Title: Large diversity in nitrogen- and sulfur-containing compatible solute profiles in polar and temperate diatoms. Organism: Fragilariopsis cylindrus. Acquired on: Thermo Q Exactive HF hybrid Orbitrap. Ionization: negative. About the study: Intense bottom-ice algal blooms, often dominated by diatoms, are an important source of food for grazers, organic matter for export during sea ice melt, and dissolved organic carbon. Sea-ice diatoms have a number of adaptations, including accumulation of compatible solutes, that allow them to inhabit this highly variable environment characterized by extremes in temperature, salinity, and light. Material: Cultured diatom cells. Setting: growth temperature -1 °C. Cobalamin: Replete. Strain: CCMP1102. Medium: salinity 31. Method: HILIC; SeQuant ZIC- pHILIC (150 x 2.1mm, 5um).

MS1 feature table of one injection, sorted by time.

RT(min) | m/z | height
18.98 | 164.046 | 1.8e5
18.98 | 120.019 | 1.8e5
18.98 | 115.029 | 1.7e5
18.98 | 150.030 | 1.7e5
18.98 | 142.040 | 1.6e5
18.98 | 158.046 | 1.5e5
18.98 | 185.083 | 1.4e5
18.98 | 133.059 | 1.4e5
18.98 | 119.060 | 1.2e5
18.98 | 211.074 | 1.1e5
18.98 | 206.163 | 8.7e4
19.00 | 93.008 | 3.0e5
19.00 | 89.013 | 3.0e5
19.00 | 117.019 | 1.5e5
19.00 | 115.075 | 1.3e5
19.00 | 159.030 | 1.0e5
19.01 | 61.027 | 3.0e5
19.01 | 100.039 | 1.3e5
19.03 | 61.036 | 3.3e5
19.03 | 193.073 | 1.7e5
19.03 | 114.935 | 1.5e5
19.03 | 161.082 | 1.3e5
19.03 | 203.094 | 1.3e5
19.03 | 176.046 | 1.2e5
19.03 | 190.974 | 1.2e5
19.04 | 273.194 | 2.3e5
19.06 | 202.073 | 3.1e5
19.06 | 198.078 | 2.5e5
19.06 | 123.019 | 2.3e5
19.06 | 110.043 | 1.6e5
19.06 | 188.057 | 1.4e5
19.06 | 138.030 | 1.4e5
19.06 | 249.970 | 1.3e5
19.09 | 88.003 | 1.4e5
19.09 | 101.060 | 1.2e5
19.10 | 97.040 | 2.7e5
19.10 | 337.907 | 1.3e5
19.12 | 199.062 | 1.4e5
19.12 | 191.057 | 1.3e5
19.13 | 69.008 | 3.2e5
19.13 | 67.029 | 2.1e5
19.13 | 94.003 | 1.7e5
19.15 | 61.017 | 3.8e5
19.15 | 61.027 | 3.1e5
19.15 | 76.003 | 1.5e5
19.15 | 72.992 | 1.4e5
19.16 | 76.969 | 2.4e5
19.16 | 190.073 | 1.7e5
19.16 | 127.050 | 1.6e5
19.16 | 133.059 | 1.2e5
19.18 | 112.998 | 1.4e5
19.18 | 137.940 | 8.8e4
19.20 | 66.009 | 5.9e5
19.20 | 140.046 | 2.2e5
19.20 | 139.050 | 2.0e5
19.20 | 72.008 | 1.5e5
19.20 | 225.089 | 1.1e5
19.21 | 89.023 | 1.1e5
19.21 | 148.952 | 1.1e5
19.21 | 138.019 | 9.6e4
19.23 | 118.941 | 1.3e5
19.26 | 61.115 | 4.9e5
19.26 | 89.013 | 2.4e5
19.27 | 206.952 | 1.2e5
19.27 | 176.932 | 9.7e4
19.29 | 60.957 | 2.8e5
19.29 | 228.070 | 1.1e5
19.30 | 94.003 | 1.3e5
19.30 | 337.906 | 1.1e5
19.32 | 60.980 | 2.8e5
19.33 | 110.024 | 1.4e5
19.35 | 115.039 | 1.7e5
19.35 | 135.944 | 1.6e5
19.35 | 94.992 | 1.3e5
19.36 | 87.019 | 1.9e5
19.38 | 165.077 | 1.3e5
19.39 | 60.869 | 5.4e5
19.39 | 61.115 | 5.2e5
19.39 | 117.018 | 1.5e5
19.39 | 160.062 | 9.3e4
19.41 | 88.003 | 1.4e5
19.42 | 61.027 | 3.0e5
19.42 | 171.011 | 1.5e5
19.42 | 112.039 | 1.5e5
19.44 | 133.984 | 1.1e5
19.47 | 134.981 | 1.5e5
19.49 | 73.028 | 1.2e5
19.50 | 178.062 | 1.6e5
19.52 | 205.073 | 1.1e5
19.53 | 206.952 | 1.8e5
19.55 | 60.957 | 2.8e5
19.56 | 107.037 | 1.3e5
19.58 | 107.043 | 5.0e5
19.58 | 90.009 | 4.5e5
19.58 | 175.062 | 4.3e5
19.58 | 108.019 | 4.3e5
19.58 | 147.067 | 4.1e5
19.58 | 133.040 | 3.6e5
19.58 | 160.051 | 3.3e5
19.58 | 146.071 | 2.8e5
19.58 | 216.089 | 2.5e5
19.58 | 201.078 | 2.4e5
19.58 | 198.078 | 2.2e5
19.58 | 183.067 | 2.2e5
19.58 | 134.071 | 2.0e5
19.58 | 108.056 | 2.0e5
19.58 | 139.050 | 1.9e5
19.58 | 142.040 | 1.7e5
19.58 | 179.057 | 1.6e5
19.58 | 203.093 | 1.6e5
19.58 | 228.089 | 1.6e5
19.58 | 184.062 | 1.3e5
19.58 | 191.093 | 1.2e5
19.59 | 93.008 | 3.0e5
19.59 | 89.013 | 2.2e5
19.61 | 61.017 | 5.1e5
19.61 | 69.008 | 2.5e5
19.61 | 227.427 | 2.2e5
19.61 | 67.029 | 2.0e5
19.61 | 135.055 | 1.9e5
19.61 | 98.035 | 1.5e5
19.61 | 158.046 | 1.2e5
19.61 | 89.023 | 1.2e5
19.62 | 159.067 | 5.5e5
19.62 | 158.007 | 5.0e5
19.62 | 150.030 | 1.8e5
19.62 | 84.019 | 1.4e5
19.62 | 100.003 | 1.4e5
19.64 | 111.019 | 4.2e5
19.64 | 97.040 | 4.0e5
19.64 | 138.030 | 2.2e5
19.64 | 76.003 | 2.2e5
19.64 | 72.992 | 2.1e5
19.64 | 108.039 | 1.9e5
19.64 | 123.019 | 1.4e5
19.67 | 60.979 | 3.1e5
19.69 | 309.153 | 1.1e5
19.69 | 94.992 | 1.1e5
19.70 | 61.004 | 3.0e5
19.70 | 72.008 | 1.5e5
19.72 | 61.027 | 2.9e5
19.73 | 80.964 | 6.4e5
19.73 | 141.000 | 1.7e5
19.75 | 288.188 | 2.9e5
19.76 | 92.049 | 2.8e5
19.78 | 61.004 | 2.8e5
19.80 | 121.028 | 1.7e5
19.80 | 84.008 | 1.6e5
19.80 | 246.930 | 1.4e5
19.80 | 309.166 | 1.3e5
19.80 | 188.954 | 1.2e5
19.81 | 112.998 | 1.6e5
19.83 | 171.011 | 1.6e5
19.84 | 116.024 | 2.7e5
19.86 | 130.040 | 7.2e5
19.86 | 108.019 | 7.0e5
19.86 | 159.067 | 7.0e5
19.86 | 133.051 | 6.9e5
19.86 | 124.051 | 6.9e5
19.86 | 121.040 | 6.5e5
19.86 | 65.997 | 5.8e5
19.86 | 189.078 | 5.5e5
19.86 | 90.009 | 5.2e5
19.86 | 93.008 | 5.0e5
19.86 | 149.046 | 4.8e5
19.86 | 172.062 | 4.6e5
19.86 | 161.046 | 4.1e5
19.86 | 60.979 | 3.6e5
19.86 | 187.062 | 3.6e5
19.86 | 173.046 | 3.4e5
19.86 | 146.071 | 2.9e5
19.86 | 190.073 | 2.8e5
19.86 | 94.029 | 2.8e5
19.86 | 216.089 | 2.6e5
19.86 | 139.050 | 2.5e5
19.86 | 178.062 | 2.4e5
19.86 | 201.078 | 2.3e5
19.86 | 120.019 | 2.3e5
19.86 | 89.013 | 2.3e5
19.86 | 210.078 | 2.2e5
19.86 | 174.067 | 1.9e5
19.86 | 193.073 | 1.9e5
19.86 | 138.030 | 1.8e5
19.86 | 118.941 | 1.8e5
19.86 | 135.030 | 1.8e5
19.86 | 228.089 | 1.7e5
19.86 | 137.046 | 1.6e5
19.86 | 158.046 | 1.6e5
19.86 | 133.059 | 1.6e5
19.86 | 108.056 | 1.6e5
19.86 | 84.019 | 1.5e5
19.86 | 117.018 | 1.5e5
19.86 | 110.024 | 1.4e5
19.86 | 60.975 | 1.4e5
19.86 | 115.075 | 1.3e5
19.86 | 98.035 | 1.2e5
19.86 | 115.003 | 1.2e5
19.86 | 225.089 | 9.0e4
19.87 | 172.957 | 8.0e4
19.89 | 227.423 | 2.2e5
